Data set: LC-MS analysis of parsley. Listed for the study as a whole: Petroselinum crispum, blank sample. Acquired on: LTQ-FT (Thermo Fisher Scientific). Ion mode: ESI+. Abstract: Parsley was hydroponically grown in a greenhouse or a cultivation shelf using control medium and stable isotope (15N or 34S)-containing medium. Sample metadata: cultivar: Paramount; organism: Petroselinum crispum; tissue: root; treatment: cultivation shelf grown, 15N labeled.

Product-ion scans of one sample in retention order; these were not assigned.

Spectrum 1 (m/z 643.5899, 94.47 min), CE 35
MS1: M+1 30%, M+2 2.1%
373.0142 36
440.3462 75
480.0974 64
522.5946 83
543.4595 70
557.5709 36
559.4330 36
581.2309 43
582.6508 52
597.8659 76
605.5266 36
626.5291 85
627.3997 100
635.9876 71

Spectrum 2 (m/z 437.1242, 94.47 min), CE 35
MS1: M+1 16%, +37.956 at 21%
133.0169 8
134.9544 4
136.9698 4
161.0330 3
165.0847 57
193.0178 100
203.1043 2
228.9575 2
243.1008 4
335.3142 2
405.2286 3
409.4871 2
418.2922 4
419.3942 12

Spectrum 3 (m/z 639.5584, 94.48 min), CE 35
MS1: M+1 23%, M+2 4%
370.2187 17
388.2714 12
389.4271 38
390.2795 44
406.8697 13
407.7881 23
437.1121 9
541.4540 10
575.0529 17
591.4147 13
605.0147 12
609.0130 11
621.6732 16
622.5554 100

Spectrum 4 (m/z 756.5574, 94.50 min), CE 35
243.1592 45
478.2342 35
496.5502 36
500.3521 88
507.2126 33
558.4998 53
604.8593 30
615.5936 45
657.8535 42
714.3673 50
724.7087 30
728.4805 58
737.9386 100
738.6917 54

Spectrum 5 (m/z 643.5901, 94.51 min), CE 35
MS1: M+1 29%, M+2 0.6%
368.2684 13
372.0989 18
373.2704 18
453.1950 17
468.2545 15
493.4189 18
557.3061 12
566.3868 13
581.2091 58
595.4512 46
599.0654 15
626.1907 100
627.2009 77
635.6371 21

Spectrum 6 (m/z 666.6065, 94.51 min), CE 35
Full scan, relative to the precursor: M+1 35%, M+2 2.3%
243.8410 6
417.3056 6
457.4302 4
525.4822 22
529.4866 8
535.3309 7
572.4194 5
586.5159 5
607.4676 5
609.5814 10
617.4463 4
621.3677 5
623.4929 7
649.5823 100

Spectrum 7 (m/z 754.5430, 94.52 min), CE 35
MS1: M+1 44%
478.6846 19
488.7148 33
511.4040 35
532.1437 17
693.2662 42
694.5854 19
705.3703 21
707.4621 47
709.5629 22
713.1390 31
727.4322 24
735.3742 34
736.5068 100
754.5513 29

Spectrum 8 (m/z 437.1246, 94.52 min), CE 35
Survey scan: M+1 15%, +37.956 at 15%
132.9267 9
135.0197 3
137.0407 5
160.9713 4
163.0740 3
165.0016 51
193.1235 100
229.0779 7
401.3963 2
405.3539 4
418.3131 5
419.3493 12

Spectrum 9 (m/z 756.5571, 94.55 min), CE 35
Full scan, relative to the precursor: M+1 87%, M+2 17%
485.1307 24
496.2504 54
500.4191 44
541.6168 20
567.3332 20
632.2161 34
643.7503 30
697.0059 21
698.1775 27
711.5226 24
714.2694 26
724.5759 32
737.9266 100
738.6977 58

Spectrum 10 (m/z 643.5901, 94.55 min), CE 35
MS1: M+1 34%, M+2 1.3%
207.1740 13
221.7865 30
283.0699 14
285.1419 14
372.0217 17
427.3211 16
448.1026 13
500.5823 16
519.8771 15
531.4382 58
569.4133 16
583.2500 15
625.3674 100
633.7516 26

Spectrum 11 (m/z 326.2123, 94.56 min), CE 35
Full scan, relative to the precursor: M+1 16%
182.1040 11
183.9405 9
198.0754 100
226.1286 19
227.0511 20
240.1924 18
266.2003 17
268.1859 12
269.2326 13
282.1766 9
283.1822 43
284.2081 55
298.3439 18
308.2693 49

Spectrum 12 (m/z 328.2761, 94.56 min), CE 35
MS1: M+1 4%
111.0060 5
129.0397 5
155.0181 5
199.1630 12
213.0844 7
214.1265 5
227.1207 5
228.0835 8
249.1039 6
250.3043 6
282.2938 5
285.2388 8
309.2707 57
310.2938 100

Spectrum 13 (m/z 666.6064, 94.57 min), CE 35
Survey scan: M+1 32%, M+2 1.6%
270.9265 6
347.8970 6
374.1244 6
397.4051 7
443.3275 12
501.3082 6
507.5435 6
525.4453 38
535.4847 8
537.2435 7
589.7964 10
624.3832 8
644.9495 12
649.4413 100

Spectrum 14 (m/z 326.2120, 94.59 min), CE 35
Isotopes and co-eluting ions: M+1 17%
182.0662 12
184.0650 9
198.0597 100
226.1293 17
227.1141 17
228.1261 9
240.1721 19
266.1730 16
268.2410 11
269.2773 8
283.2611 35
284.2506 53
298.3438 19
308.2697 50

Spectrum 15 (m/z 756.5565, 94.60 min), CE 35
335.0069 17
344.3392 18
392.2561 16
418.9764 20
484.5592 24
496.3550 20
500.3226 100
581.7175 22
594.3350 29
703.5087 27
710.1251 31
712.7401 36
737.5432 70
738.5041 22

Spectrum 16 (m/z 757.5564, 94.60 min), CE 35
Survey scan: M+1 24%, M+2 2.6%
461.4559 25
475.8008 24
477.4159 46
500.3438 51
545.3976 25
548.7376 24
573.7025 23
574.8282 32
584.4682 23
659.5139 39
696.2313 27
696.9384 26
713.1776 22
739.3594 100

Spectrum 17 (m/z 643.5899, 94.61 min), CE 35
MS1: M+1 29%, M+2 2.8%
356.2556 22
382.2845 13
396.4241 19
423.4677 19
480.9344 27
581.9673 28
585.2165 16
594.4326 17
599.3688 15
600.2438 17
607.4299 42
610.9386 14
625.4110 100
626.3069 41

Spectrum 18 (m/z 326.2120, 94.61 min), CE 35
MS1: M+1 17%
182.1269 10
198.0858 100
199.0661 21
226.1625 17
227.1061 22
228.0949 10
240.1940 17
266.2446 16
283.2618 40
284.2571 59
285.2652 11
298.2433 16
308.3112 52
309.2606 48

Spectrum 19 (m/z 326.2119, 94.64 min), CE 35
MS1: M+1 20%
182.1903 10
184.0657 10
198.0958 100
212.1053 8
226.1170 15
227.0747 17
228.1940 8
240.1906 17
266.1586 16
268.1766 8
283.2409 39
284.2288 54
298.2648 17
308.2392 51

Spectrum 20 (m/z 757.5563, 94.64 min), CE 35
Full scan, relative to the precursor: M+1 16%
377.3188 40
478.7550 41
500.5226 41
521.5255 66
568.4225 50
636.1530 71
655.4438 41
660.3475 43
685.9799 57
703.6564 48
712.4467 59
739.2440 100
739.8613 63
748.7754 61

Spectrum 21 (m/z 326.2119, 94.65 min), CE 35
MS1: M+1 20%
182.0707 10
198.1044 100
199.0889 19
226.1492 17
227.1313 22
228.1456 10
240.2251 16
266.2504 14
283.2266 36
284.2390 59
285.2975 12
298.2665 16
308.2700 42
309.2361 34

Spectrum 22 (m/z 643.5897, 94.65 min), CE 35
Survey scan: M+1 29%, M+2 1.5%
275.2510 12
304.9735 15
311.0419 19
402.9404 12
432.1389 22
485.4670 13
494.2098 23
531.3652 13
545.2331 14
580.8246 19
608.6149 13
610.9839 14
625.4323 100
626.3484 23

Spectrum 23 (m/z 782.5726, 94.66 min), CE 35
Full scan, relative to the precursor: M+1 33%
405.2560 21
422.1439 24
423.3862 22
441.5140 25
483.0020 17
500.4738 25
518.5212 17
523.6097 17
535.5251 20
637.6525 18
669.7772 37
723.6690 34
737.4234 32
765.4255 100

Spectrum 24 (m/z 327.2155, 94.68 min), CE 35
184.0646 11
198.0659 100
199.0491 21
226.1463 17
227.1222 22
228.1145 10
240.2290 18
266.2805 14
283.2351 36
284.2277 61
285.2097 13
298.2828 16
308.3042 46
309.2477 27

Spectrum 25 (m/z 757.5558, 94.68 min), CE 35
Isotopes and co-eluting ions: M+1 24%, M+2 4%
406.1884 27
417.1143 41
457.2908 39
478.3075 27
553.7602 25
574.6454 33
614.1767 37
617.5659 31
649.5660 29
659.4996 31
680.2768 29
697.4877 39
710.3601 31
739.4056 100

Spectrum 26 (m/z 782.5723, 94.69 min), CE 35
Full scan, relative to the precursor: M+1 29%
427.1685 36
469.8127 64
502.7261 100
561.5233 30
617.4794 63
641.5772 33
670.8522 34
682.3412 40
696.5016 35
724.4197 31
737.5126 29
740.4493 42
765.2526 56
773.4241 33

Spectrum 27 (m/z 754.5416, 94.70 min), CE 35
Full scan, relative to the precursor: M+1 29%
329.0765 12
329.8854 18
437.3132 20
486.4471 13
487.1490 13
551.5994 12
620.3030 20
621.1943 12
694.1364 17
701.4902 11
711.2355 16
735.7245 14
736.3905 100
737.3675 13

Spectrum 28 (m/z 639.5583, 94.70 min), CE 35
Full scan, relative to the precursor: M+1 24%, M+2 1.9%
284.3488 13
355.3904 39
356.4205 37
369.2625 16
371.3921 15
373.1482 11
387.1842 25
389.3134 100
406.7803 39
407.3982 8
578.6592 14
595.4230 8
611.6362 15
621.5385 73

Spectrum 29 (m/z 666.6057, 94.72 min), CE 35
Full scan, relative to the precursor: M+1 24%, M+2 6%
322.1050 16
375.3707 16
380.0596 17
466.0486 18
500.2363 12
510.2172 18
589.1544 11
594.2737 21
618.4241 17
625.8129 28
627.8203 13
648.2643 100
649.0602 37
657.2468 17

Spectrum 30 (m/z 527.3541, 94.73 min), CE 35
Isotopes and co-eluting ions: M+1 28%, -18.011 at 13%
229.2273 4
243.0380 4
271.2563 4
341.3381 5
343.3732 4
365.3029 5
368.2185 4
369.3495 8
383.3427 10
401.1963 9
467.5198 100
485.4857 50
499.5126 6
509.4586 15

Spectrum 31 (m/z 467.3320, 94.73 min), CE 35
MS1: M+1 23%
243.0221 21
257.1580 26
271.1926 30
327.2994 22
341.3272 51
354.2944 20
355.3073 52
368.2874 31
369.3549 100
383.4523 66
396.3183 20
397.3258 23
439.4012 86
449.4644 69

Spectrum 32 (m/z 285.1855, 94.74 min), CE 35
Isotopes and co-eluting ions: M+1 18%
131.0415 21
157.0936 15
158.9810 100
169.0658 10
185.0540 16
186.1013 33
187.1040 68
199.0776 12
200.1247 14
243.2084 39
256.2464 39
257.2269 23
266.2097 42
267.2286 32

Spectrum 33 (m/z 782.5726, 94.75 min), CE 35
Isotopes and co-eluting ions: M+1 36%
413.1547 22
502.3963 18
521.6296 17
522.4355 20
560.9835 17
637.6956 26
645.5367 23
647.6447 18
669.4988 18
703.9080 20
725.6180 18
727.0290 27
738.8115 57
765.4822 100

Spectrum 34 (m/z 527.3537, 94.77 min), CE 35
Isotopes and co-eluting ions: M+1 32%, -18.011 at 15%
257.1777 4
361.2745 5
383.4424 10
397.3278 6
401.3670 5
429.0541 6
439.4962 5
457.4532 5
467.3804 100
484.8461 7
485.4612 52
498.4522 5
499.4937 6
509.4802 13

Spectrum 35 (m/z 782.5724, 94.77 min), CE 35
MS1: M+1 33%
503.4271 16
589.1362 14
662.7309 16
684.3460 14
696.5883 23
711.5753 56
719.3882 20
723.6223 51
741.9127 25
745.3849 19
749.8048 28
754.4666 18
763.4156 100
764.3221 34

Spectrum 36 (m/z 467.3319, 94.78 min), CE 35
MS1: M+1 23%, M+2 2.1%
257.0413 29
271.1832 28
285.2129 25
299.3538 19
327.3684 23
341.4017 51
355.4106 53
368.2949 48
369.2611 100
382.3007 35
383.3792 71
397.2992 20
438.8743 19
449.4915 75

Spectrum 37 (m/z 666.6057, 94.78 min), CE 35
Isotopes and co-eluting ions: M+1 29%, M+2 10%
237.2734 16
327.2650 14
523.7342 23
526.7005 16
535.2726 31
586.4305 14
589.6904 15
590.3320 23
592.8552 14
603.4736 14
606.8477 23
625.8229 23
647.7357 15
648.4180 100

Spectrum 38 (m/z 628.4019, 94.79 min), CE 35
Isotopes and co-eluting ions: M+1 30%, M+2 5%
465.2091 2
467.3440 7
469.2137 3
482.3973 3
492.2839 3
508.4078 25
526.5331 22
547.1313 3
550.6921 6
568.3299 100
582.2141 3
586.4773 38
610.5671 13
611.4625 4

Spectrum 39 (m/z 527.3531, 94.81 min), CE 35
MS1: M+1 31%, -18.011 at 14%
243.1245 4
271.2078 4
341.2454 3
355.3811 4
361.2523 5
368.4031 5
369.2350 5
383.4286 10
397.4184 4
399.4001 4
467.4146 100
485.4036 57
499.4328 7
509.5079 10

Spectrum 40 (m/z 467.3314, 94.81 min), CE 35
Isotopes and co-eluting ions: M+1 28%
243.1774 19
257.1689 22
271.2145 28
285.2596 20
341.2747 33
355.2729 61
368.3396 40
369.3679 100
382.4185 25
383.4262 77
397.3770 27
425.4727 20
439.4196 70
449.4897 59

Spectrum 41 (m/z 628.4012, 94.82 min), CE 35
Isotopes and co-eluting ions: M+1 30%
252.0620 3
356.6921 2
366.2631 2
382.3376 3
416.6654 2
467.5156 5
508.4814 19
526.5934 19
527.3970 3
568.3626 100
586.5511 30
609.2986 3
610.4413 9

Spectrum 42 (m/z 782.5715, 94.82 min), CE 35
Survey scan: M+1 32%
502.2471 35
543.2899 34
568.6076 23
577.4750 22
582.2224 23
587.4691 27
612.6336 20
669.8047 29
670.4172 22
672.6909 23
684.5006 28
725.7640 24
735.1213 39
764.4948 100

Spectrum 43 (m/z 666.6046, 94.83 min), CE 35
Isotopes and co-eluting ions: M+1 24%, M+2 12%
229.2920 19
334.9100 23
337.0842 45
340.9936 20
373.3754 48
414.9541 19
462.0936 16
538.1602 18
580.6547 17
592.3911 17
617.3890 17
630.2100 37
648.1516 100
648.7794 51

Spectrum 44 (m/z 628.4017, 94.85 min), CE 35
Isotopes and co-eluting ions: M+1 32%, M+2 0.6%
440.1020 2
445.1849 3
467.2798 3
508.4097 27
523.4879 3
526.4594 24
546.4240 2
568.3067 100
569.1986 2
586.4393 39
596.9889 3
609.5691 4
610.3688 9
611.2864 6

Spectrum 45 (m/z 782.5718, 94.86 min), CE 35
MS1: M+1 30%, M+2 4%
313.3345 14
363.8638 13
462.1341 15
485.2861 20
502.6973 42
576.2571 15
612.1766 15
625.0141 30
657.2663 13
710.6688 25
726.4323 20
746.5999 33
763.5590 21
764.4333 100

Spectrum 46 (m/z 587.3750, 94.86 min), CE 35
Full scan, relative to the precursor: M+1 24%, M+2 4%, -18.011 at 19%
349.3746 9
387.1894 7
449.3475 10
467.3621 53
471.4874 9
485.4901 74
499.2780 8
503.4554 9
526.4770 39
527.4891 100
544.8542 41
545.5919 26
568.5879 29
569.5397 35

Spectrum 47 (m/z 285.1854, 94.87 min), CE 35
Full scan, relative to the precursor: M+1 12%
130.9843 17
156.9924 18
158.9967 100
185.0749 19
186.0320 34
187.0992 69
199.0739 14
200.0772 17
201.0580 10
243.2527 39
256.2342 52
257.2845 23
266.2151 48
267.2209 34

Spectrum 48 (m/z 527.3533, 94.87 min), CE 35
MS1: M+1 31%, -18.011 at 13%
271.2332 7
272.2259 7
345.3777 5
369.4315 13
370.2631 7
384.4495 6
386.3831 5
396.3857 4
402.4743 7
467.5667 60
468.4382 100
485.4213 20
486.5389 58
510.5172 21

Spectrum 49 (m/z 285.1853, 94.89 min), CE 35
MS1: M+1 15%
130.9684 18
157.0043 15
159.0006 100
169.0286 10
185.0275 15
186.0308 28
187.0034 67
199.0602 14
200.0690 12
243.1733 41
256.2577 42
257.1996 21
266.2254 41
267.2038 29

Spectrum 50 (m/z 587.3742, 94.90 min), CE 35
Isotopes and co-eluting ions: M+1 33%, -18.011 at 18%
319.1391 8
383.1370 9
439.3744 7
457.1092 8
467.4572 32
485.4160 98
499.4557 15
526.4957 42
527.5141 100
544.4537 15
545.4751 45
551.5081 15
568.6013 18
569.4997 55

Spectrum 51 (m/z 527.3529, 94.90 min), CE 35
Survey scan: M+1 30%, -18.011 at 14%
271.1565 5
369.3293 5
398.4199 4
429.3906 5
440.4639 5
458.4437 5
467.4134 54
468.4204 100
484.7988 4
485.5253 21
486.5520 54
500.4918 6
509.4561 6
510.4675 15

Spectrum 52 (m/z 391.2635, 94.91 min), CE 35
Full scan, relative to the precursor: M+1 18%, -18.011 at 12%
275.2610 6
277.1929 18
345.3677 3
373.3072 100

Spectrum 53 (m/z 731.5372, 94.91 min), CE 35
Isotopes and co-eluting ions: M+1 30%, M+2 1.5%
315.3411 31
427.2146 35
449.3964 80
461.2565 58
491.4126 35
503.3911 56
580.9919 37
589.7333 27
635.3688 39
657.4846 33
685.7881 34
702.9125 31
713.1129 100
713.8351 74

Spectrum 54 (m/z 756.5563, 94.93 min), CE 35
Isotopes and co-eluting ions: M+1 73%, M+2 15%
264.8447 31
385.2996 44
474.3880 32
525.6448 48
581.5121 32
587.3870 38
606.1435 32
613.5717 34
625.3602 71
681.3980 30
693.6262 33
710.1164 67
737.6734 100
738.7460 76

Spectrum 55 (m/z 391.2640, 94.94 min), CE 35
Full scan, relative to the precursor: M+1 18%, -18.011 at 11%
275.1852 8
277.2054 16
373.3883 100

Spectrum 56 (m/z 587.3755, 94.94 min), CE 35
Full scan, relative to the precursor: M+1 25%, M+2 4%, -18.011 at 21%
387.3829 11
397.4797 13
426.3080 8
429.1832 16
457.4684 10
467.4427 53
485.3662 54
526.4554 39
527.4238 100
530.5963 8
544.5330 17
545.5460 31
568.4230 15
569.4836 43

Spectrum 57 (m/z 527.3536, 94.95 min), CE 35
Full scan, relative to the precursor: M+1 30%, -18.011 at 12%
257.9742 10
341.2656 8
366.2047 8
368.0855 8
383.3968 8
387.7122 7
445.3633 7
467.4667 54
468.4425 100
485.5350 29
486.5704 58
509.5786 10
510.3774 30
511.4631 7

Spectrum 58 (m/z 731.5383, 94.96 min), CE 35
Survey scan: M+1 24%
223.0219 12
433.0558 24
444.5363 11
459.4736 27
474.6920 12
559.7698 14
611.1197 12
642.3647 16
662.4966 12
671.3360 19
672.4578 12
673.5892 12
681.6096 12
713.3268 100

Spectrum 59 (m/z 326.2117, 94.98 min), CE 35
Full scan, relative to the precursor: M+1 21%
182.1380 11
184.1126 9
198.0866 100
212.0990 8
226.0729 17
227.0408 18
228.1551 9
240.1930 20
266.2351 17
268.2154 9
283.2264 42
284.2474 58
298.2517 19
308.2374 51

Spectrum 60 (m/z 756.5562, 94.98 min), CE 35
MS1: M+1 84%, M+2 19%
288.2097 35
392.6940 38
478.4448 40
496.4048 84
500.6014 73
526.6390 35
583.9680 58
584.8132 32
608.4406 47
625.4266 32
687.0120 37
737.6627 87
738.3748 100
739.6464 37

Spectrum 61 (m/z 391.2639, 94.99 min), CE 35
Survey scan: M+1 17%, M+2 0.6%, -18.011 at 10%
275.1943 7
277.1762 17
373.3190 100

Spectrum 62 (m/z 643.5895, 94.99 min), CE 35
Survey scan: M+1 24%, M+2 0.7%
222.9619 13
250.7825 7
308.8495 7
411.4317 7
418.7333 7
431.3138 6
471.4448 6
503.7720 8
517.6152 6
567.3680 10
583.7980 6
608.4266 15
625.4279 100
627.5799 8

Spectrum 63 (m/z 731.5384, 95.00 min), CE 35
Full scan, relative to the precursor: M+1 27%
425.3357 39
459.2660 36
527.2946 26
529.4031 31
569.3312 80
590.2243 35
601.9944 23
653.5386 26
662.3523 52
677.9150 64
687.6703 33
695.1856 36
699.1848 33
713.2038 100

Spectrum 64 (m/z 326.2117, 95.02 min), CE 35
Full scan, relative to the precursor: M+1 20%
182.0700 10
184.0691 9
198.0865 100
212.0489 9
226.1393 18
227.1158 19
228.0888 8
240.2010 19
266.2642 16
268.2236 8
283.2603 42
284.2690 57
298.2461 18
308.2248 50

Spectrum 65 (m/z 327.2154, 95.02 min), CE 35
182.1381 10
184.1211 10
198.1273 100
199.1158 20
226.1542 16
227.1133 23
240.2030 19
266.2796 15
283.2794 36
284.2358 60
285.2233 12
298.2934 17
308.2381 47
309.2719 23

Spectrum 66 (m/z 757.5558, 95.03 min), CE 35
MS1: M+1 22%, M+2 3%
331.2538 22
477.5278 50
501.5791 27
518.5018 62
617.8781 23
627.4649 30
644.1578 34
677.2690 35
722.3564 30
724.8273 23
725.4684 26
738.3707 66
739.4935 100
748.5930 22

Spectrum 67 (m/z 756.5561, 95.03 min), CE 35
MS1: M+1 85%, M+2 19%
478.0568 17
485.2905 19
496.2762 18
500.3976 27
532.2852 17
534.4570 17
591.5210 16
625.6071 20
673.3507 23
696.7548 27
721.2911 18
723.4732 18
737.5305 100
738.3771 19

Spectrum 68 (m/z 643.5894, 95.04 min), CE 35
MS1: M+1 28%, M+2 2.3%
206.8963 8
343.3932 8
371.0929 8
491.9337 8
493.7642 9
523.2574 10
545.2908 8
555.8753 13
559.3560 8
569.3739 12
600.5857 13
612.3174 11
614.5090 9
625.4553 100

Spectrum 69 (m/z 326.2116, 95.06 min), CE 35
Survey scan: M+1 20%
182.1176 10
184.1057 9
198.0868 100
212.0481 9
226.0840 16
227.0943 19
228.1397 7
240.1645 18
266.2270 15
268.1792 9
283.2489 35
284.2361 55
298.2590 17
308.2173 48

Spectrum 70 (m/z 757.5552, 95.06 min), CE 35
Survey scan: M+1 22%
478.4719 46
500.4518 35
518.5176 40
583.5418 31
596.6486 34
623.5040 31
658.5606 35
674.3765 43
675.5931 60
715.5112 100
720.3140 33
738.5875 75
739.5749 84
740.3913 31

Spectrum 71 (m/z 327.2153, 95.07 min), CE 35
182.0474 12
198.0957 100
199.1020 22
226.0923 17
227.0833 23
228.1560 11
240.1748 19
266.2539 14
283.3504 43
284.2468 55
285.2215 13
298.2727 19
308.3055 46
309.2114 42

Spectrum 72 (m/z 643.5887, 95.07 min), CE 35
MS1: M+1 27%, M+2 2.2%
355.1880 21
443.4916 19
469.4722 35
475.2488 19
481.2281 19
485.3714 22
545.1846 24
565.4534 39
612.1161 40
613.6945 18
615.9334 20
620.1926 16
624.8571 45
625.5663 100

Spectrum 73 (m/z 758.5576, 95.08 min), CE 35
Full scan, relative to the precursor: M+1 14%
433.3119 63
477.4550 59
498.5958 89
501.3330 52
503.1532 89
560.3539 78
568.4355 93
616.7503 48
698.1349 48
704.7607 92
712.0664 100
713.2716 45
725.5701 79
740.9033 82

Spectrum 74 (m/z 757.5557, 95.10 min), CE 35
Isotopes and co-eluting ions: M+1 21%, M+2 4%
269.2230 29
300.1925 19
475.4131 22
496.5150 88
500.5479 26
501.4735 21
550.0839 15
570.8858 33
625.7704 20
668.4286 20
698.4847 21
703.4642 19
738.7658 62
739.4953 100

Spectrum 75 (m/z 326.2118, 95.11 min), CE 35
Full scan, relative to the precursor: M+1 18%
182.1374 11
198.0853 100
199.1573 22
226.1387 15
227.1308 25
228.1048 10
240.1565 20
266.2374 14
283.2608 41
284.2523 62
285.2625 11
298.2891 17
308.2675 48
309.2286 69

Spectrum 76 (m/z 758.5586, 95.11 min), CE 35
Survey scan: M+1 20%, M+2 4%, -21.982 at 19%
264.1693 41
452.0109 41
477.8811 52
497.4731 100
503.5573 38
547.7831 38
613.8143 54
630.0110 51
639.6463 35
658.3783 40
716.7132 46
722.1823 73
740.0416 70
749.2062 56

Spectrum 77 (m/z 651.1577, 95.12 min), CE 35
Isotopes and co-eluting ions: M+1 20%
271.1385 100
403.1251 3
433.1547 7
475.2570 4
501.2750 3
509.3398 3
519.2303 67
565.1451 4
632.5912 5
633.5263 7

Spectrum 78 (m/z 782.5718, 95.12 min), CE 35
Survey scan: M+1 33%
493.2545 37
495.3986 25
513.4888 55
527.2832 29
567.4849 34
603.3330 46
621.1514 58
637.5424 29
649.3520 35
655.8992 27
682.7601 44
683.4705 42
760.6033 59
765.6021 100

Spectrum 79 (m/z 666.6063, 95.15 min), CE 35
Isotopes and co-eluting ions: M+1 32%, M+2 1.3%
224.9573 33
254.0010 38
287.2529 28
391.1874 30
411.0593 30
468.2441 48
544.8753 94
554.4653 47
568.5309 30
577.5438 60
605.9467 33
623.4664 30
634.5736 33
648.8143 100

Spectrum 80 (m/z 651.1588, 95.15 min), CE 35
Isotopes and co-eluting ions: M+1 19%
271.0823 100
433.1284 4
501.1079 3
509.5876 3
519.2393 67
565.2310 8
633.4243 4

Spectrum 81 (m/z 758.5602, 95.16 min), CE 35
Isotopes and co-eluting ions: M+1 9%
242.2324 21
479.7839 27
486.3605 25
490.4573 29
507.2080 23
573.8607 21
575.7390 40
611.0222 23
664.7178 23
691.2368 32
702.6728 23
722.7078 25
736.0107 27
740.0798 100

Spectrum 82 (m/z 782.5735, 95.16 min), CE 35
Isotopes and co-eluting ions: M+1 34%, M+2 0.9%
266.2128 11
441.0782 16
442.1835 13
455.2111 11
511.3687 20
522.8242 16
613.3193 15
683.6823 12
699.9842 14
723.8113 14
737.1559 16
747.2645 12
765.3289 100
766.2084 12

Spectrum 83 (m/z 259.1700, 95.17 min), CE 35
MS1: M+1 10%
90.9000 7
105.0024 10
116.9901 7
128.9747 18
130.9705 8
143.0245 13
145.1239 7
147.0446 8
155.0496 13
157.1189 16
159.0001 7
161.0314 100
171.1397 10
241.0923 7

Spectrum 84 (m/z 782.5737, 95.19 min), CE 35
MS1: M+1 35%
587.7347 16
610.7871 18
624.2387 41
625.6965 18
639.0681 20
669.6826 34
721.5455 25
722.5917 48
741.3680 43
746.4772 34
750.6409 16
763.3826 21
764.2897 100
765.0726 19

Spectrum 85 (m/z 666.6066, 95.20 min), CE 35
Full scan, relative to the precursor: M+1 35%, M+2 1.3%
225.1991 12
416.2086 9
460.2553 10
537.5360 9
545.6858 12
563.5870 10
581.6503 10
605.1850 12
629.0224 10
630.4363 21
647.2125 22
648.3032 100
649.3839 16
657.0381 10

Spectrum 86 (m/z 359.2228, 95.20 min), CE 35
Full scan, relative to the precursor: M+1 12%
131.0022 25
134.9963 22
145.0850 37
160.9829 24
173.0819 23
187.0621 22
201.0861 24
219.0527 85
229.1428 28
247.1709 23
251.1955 40
257.1888 40
275.1677 77
341.3074 100

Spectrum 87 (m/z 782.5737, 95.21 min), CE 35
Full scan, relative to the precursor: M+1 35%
228.2699 27
479.5433 31
488.3391 31
500.5342 34
518.5800 28
576.3325 38
599.4928 34
705.5571 36
711.0924 32
716.6276 47
723.9096 29
751.4252 25
760.1400 36
765.5244 100

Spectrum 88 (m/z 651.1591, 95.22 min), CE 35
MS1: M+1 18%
271.1426 100
433.1655 3
475.2385 3
519.1346 71
565.1462 5
632.3903 4
633.4558 4

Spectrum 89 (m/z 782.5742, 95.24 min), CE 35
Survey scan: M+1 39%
246.3033 50
386.1467 35
500.4957 61
520.5667 72
553.2052 29
566.2064 41
596.3503 32
711.2471 29
732.5255 29
736.6125 38
737.8875 32
763.9976 92
764.6876 100
765.6220 29

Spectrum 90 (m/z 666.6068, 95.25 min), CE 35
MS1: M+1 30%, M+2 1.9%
267.1354 17
342.2800 16
371.2134 14
485.9526 17
508.8546 14
536.6004 13
537.7415 13
544.9467 13
552.8990 17
557.6144 17
607.9536 15
622.3759 14
643.4136 17
648.6006 100

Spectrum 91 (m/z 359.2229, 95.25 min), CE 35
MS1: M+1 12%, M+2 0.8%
145.0988 32
159.0368 26
161.0932 24
173.0447 33
187.0981 21
191.1554 21
201.1272 30
219.0891 83
229.1437 21
247.1189 19
251.2831 33
257.1857 71
275.2900 80
341.2428 100
